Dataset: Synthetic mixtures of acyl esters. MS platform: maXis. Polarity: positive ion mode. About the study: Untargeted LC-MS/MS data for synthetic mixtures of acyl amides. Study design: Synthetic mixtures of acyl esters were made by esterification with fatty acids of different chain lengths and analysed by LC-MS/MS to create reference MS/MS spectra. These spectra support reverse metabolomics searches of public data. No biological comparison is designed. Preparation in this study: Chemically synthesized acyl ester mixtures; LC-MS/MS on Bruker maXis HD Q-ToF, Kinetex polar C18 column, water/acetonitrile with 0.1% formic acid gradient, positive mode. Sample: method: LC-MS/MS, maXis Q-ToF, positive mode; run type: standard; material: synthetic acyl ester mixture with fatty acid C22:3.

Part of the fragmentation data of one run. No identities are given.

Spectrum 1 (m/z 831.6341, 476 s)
427.281: 85 / 485.417: 64 / 486.434: 405 / 487.443: 92 / 829.620: 91 / 831.636: 999

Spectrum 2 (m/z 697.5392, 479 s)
273.225: 48 / 291.228: 59 / 363.252: 153 / 513.387: 54 / 527.416: 61 / 694.469: 74 / 697.539: 999

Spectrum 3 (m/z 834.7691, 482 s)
486.435: 350 / 487.437: 81 / 834.771: 999

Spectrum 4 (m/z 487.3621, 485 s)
485.349: 63 / 487.359: 999

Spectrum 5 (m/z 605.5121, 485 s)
268.264: 88 / 286.274: 57 / 351.176: 37 / 603.403: 63 / 605.512: 999

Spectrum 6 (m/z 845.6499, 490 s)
845.533: 23 / 845.647: 999

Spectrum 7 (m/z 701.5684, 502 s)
333.288: 19 / 701.568: 999

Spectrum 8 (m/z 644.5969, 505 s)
310.310: 432 / 311.318: 94 / 328.322: 999 / 329.324: 248 / 644.599: 88

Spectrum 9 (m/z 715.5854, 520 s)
379.262: 14 / 712.558: 14 / 713.562: 12 / 715.584: 999

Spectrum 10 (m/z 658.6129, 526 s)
324.328: 603 / 325.333: 140 / 342.338: 999 / 343.342: 234 / 344.342: 45 / 658.612: 125

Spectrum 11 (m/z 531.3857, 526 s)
531.388: 999

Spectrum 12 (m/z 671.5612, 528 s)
669.582: 27 / 671.561: 999

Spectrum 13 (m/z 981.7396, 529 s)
979.725: 66 / 981.737: 999

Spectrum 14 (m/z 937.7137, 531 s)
361.305: 8 / 603.436: 6 / 935.699: 13 / 937.713: 999

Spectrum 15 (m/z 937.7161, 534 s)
937.715: 999

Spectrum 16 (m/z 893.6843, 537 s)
893.504: 7 / 893.685: 999

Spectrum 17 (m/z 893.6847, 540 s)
893.382: 7 / 893.532: 8 / 893.683: 999

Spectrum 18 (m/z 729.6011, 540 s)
727.615: 40 / 729.601: 999

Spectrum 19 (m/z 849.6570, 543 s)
849.656: 999

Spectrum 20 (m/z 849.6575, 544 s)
849.655: 999

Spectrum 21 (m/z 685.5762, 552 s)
209.083: 17 / 685.577: 999

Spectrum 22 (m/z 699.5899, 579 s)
699.590: 999

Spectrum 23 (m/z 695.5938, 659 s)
295.145: 49 / 325.124: 57 / 357.276: 82 / 361.303: 153 / 362.332: 66 / 693.474: 234 / 695.594: 999

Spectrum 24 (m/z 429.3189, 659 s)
237.109: 55 / 427.308: 98 / 429.319: 999

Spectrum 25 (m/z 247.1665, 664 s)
148.086: 999 / 149.090: 99 / 165.113: 298 / 166.114: 44 / 167.994: 267 / 168.996: 41 / 189.113: 79 / 230.140: 40
